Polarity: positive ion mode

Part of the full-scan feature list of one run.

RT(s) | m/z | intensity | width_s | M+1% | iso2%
1021 | 339.344 | 6.3e2 | 4 | - | -
1021 | 766.540 | 2.9e2 | 6 | 26 | -
1021 | 501.359 | 1.3e2 | 8 | 35 | -
1022 | 738.483 | 2.3e2 | 4 | 39 | -
1022 | 698.456 | 1.4e2 | 5 | 45 | -
1026 | 519.297 | 1.5e2 | 5 | 33 | -
1027 | 517.297 | 1.6e2 | 7 | - | -
1027 | 613.484 | 1.4e3 | 13 | 43 | 11
1029 | 959.578 | 2.0e2 | 14 | - | -
1029 | 557.605 | 4.1e2 | 3 | 45 | -
1030 | 101.069 | 6.2e2 | 39 | - | -
1030 | 575.615 | 2.9e2 | 3 | 43 | -
1030 | 954.621 | 8.0e2 | 19 | 56 | 23
1037 | 149.931 | 3.3e2 | 47 | - | -
1044 | 147.932 | 3.5e2 | 47 | - | -
1046 | 587.470 | 9.7e2 | 4 | 41 | 10
1046 | 766.551 | 8.8e2 | 3 | 51 | 15
1046 | 771.512 | 1.8e2 | 3 | 42 | -
1049 | 820.595 | 1.6e2 | 4 | 49 | -
1049 | 569.427 | 1.5e2 | 5 | - | -
1049 | 613.483 | 2.8e3 | 4 | 43 | 12
1049 | 797.527 | 2.5e2 | 5 | 50 | -
1049 | 881.441 | 2.4e2 | 4 | 51 | 101
1049 | 813.497 | 1.6e2 | 5 | 58 | -
1050 | 792.567 | 1.4e3 | 5 | 51 | 18
1050 | 335.257 | 4.9e2 | 4 | 28 | -
1050 | 595.475 | 1.9e2 | 4 | 49 | 16
1050 | 726.481 | 1.4e2 | 6 | 39 | -
1050 | 529.392 | 1.3e2 | 7 | 46 | 19
1055 | 102.127 | 4.4e2 | 5 | 12 | -
1062 | 429.375 | 1.7e2 | 5 | 37 | 11
1068 | 960.575 | 5.7e3 | 2 | 56 | 22
1068 | 975.546 | 2.9e3 | 3 | 53 | 38
1068 | 933.530 | 1.4e3 | 2 | - | -
1068 | 754.545 | 1.4e3 | 2 | 46 | -
1068 | 893.488 | 9.5e2 | 2 | - | -
1068 | 939.606 | 7.9e2 | 2 | - | -
1068 | 873.436 | 1.9e2 | 3 | - | -
1069 | 959.571 | 4.3e3 | 2 | - | -
1069 | 780.557 | 1.4e3 | 2 | 48 | -
1069 | 732.565 | 7.0e2 | 2 | 51 | -
1069 | 613.483 | 6.2e2 | 4 | 43 | 19
1069 | 1039.518 | 5.9e2 | 2 | 60 | -
1069 | 750.509 | 5.4e2 | 3 | - | -
1069 | 954.610 | 5.1e2 | 2 | - | -
1069 | 757.556 | 4.1e2 | 2 | - | -
1069 | 834.493 | 3.0e2 | 3 | 43 | -
1069 | 759.573 | 3.0e2 | 2 | - | -
1069 | 1143.445 | 3.0e2 | 3 | - | -
1069 | 1141.447 | 2.9e2 | 2 | - | -
1069 | 895.433 | 2.7e2 | 3 | - | -
1069 | 1042.516 | 2.6e2 | 2 | 72 | -
1069 | 966.044 | 2.3e2 | 3 | 91 | -
1069 | 497.248 | 1.1e3 | 3 | 60 | -
1069 | 291.888 | 7.4e2 | 2 | - | -
1069 | 498.248 | 7.3e2 | 3 | 54 | -
1069 | 250.862 | 7.0e2 | 2 | - | -
1069 | 293.884 | 6.6e2 | 2 | - | -
1069 | 252.858 | 5.8e2 | 2 | - | -
1069 | 101.966 | 5.5e2 | 3 | - | -
1069 | 659.364 | 5.4e2 | 3 | 41 | 18
1069 | 335.151 | 2.0e2 | 3 | - | -
1069 | 254.857 | 2.0e2 | 3 | - | -
1069 | 273.897 | 1.5e2 | 3 | - | -
1069 | 185.990 | 1.4e2 | 3 | - | -
1069 | 337.151 | 1.4e2 | 2 | - | -
1070 | 100.506 | 1.1e3 | 6 | - | -
1070 | 115.960 | 7.9e2 | 2 | - | -
1070 | 139.988 | 6.3e2 | 4 | - | -
1070 | 138.978 | 5.6e2 | 5 | - | -
1070 | 144.979 | 2.8e2 | 2 | - | -
1070 | 114.959 | 2.6e2 | 5 | - | -
1070 | 101.508 | 2.5e2 | 5 | - | -
1070 | 101.011 | 2.5e2 | 5 | - | -
1070 | 133.978 | 2.4e2 | 4 | - | -
1070 | 100.962 | 2.1e2 | 4 | - | -
1070 | 116.959 | 1.9e2 | 4 | - | -
1070 | 103.963 | 1.9e2 | 3 | - | -
1070 | 274.900 | 1.8e2 | 3 | - | -
1070 | 223.989 | 1.3e2 | 7 | - | -
1071 | 182.963 | 5.0e2 | 8 | 22 | -
1071 | 137.966 | 2.6e2 | 8 | - | -
1071 | 125.967 | 2.6e2 | 8 | - | -
1071 | 100.014 | 2.2e2 | 7 | - | -
1071 | 178.993 | 1.7e2 | 9 | - | -
1071 | 267.897 | 1.5e2 | 5 | - | -
1071 | 154.968 | 4.6e2 | 9 | - | -
1072 | 140.953 | 4.9e2 | 9 | - | -
1072 | 108.964 | 1.7e2 | 9 | - | -
1072 | 496.248 | 1.5e2 | 4 | 62 | -
1073 | 131.932 | 4.2e2 | 3 | 10 | -
1073 | 174.958 | 2.7e2 | 3 | - | -
1073 | 172.958 | 2.3e2 | 4 | - | -
1073 | 135.930 | 1.6e2 | 3 | - | -
1073 | 176.954 | 1.4e2 | 3 | - | -
1077 | 142.964 | 1.8e2 | 10 | - | -
1077 | 111.971 | 1.7e2 | 19 | - | -
1077 | 182.978 | 3.6e2 | 6 | - | -
1079 | 113.959 | 9.4e2 | 31 | - | -
1079 | 258.884 | 2.1e2 | 4 | - | -
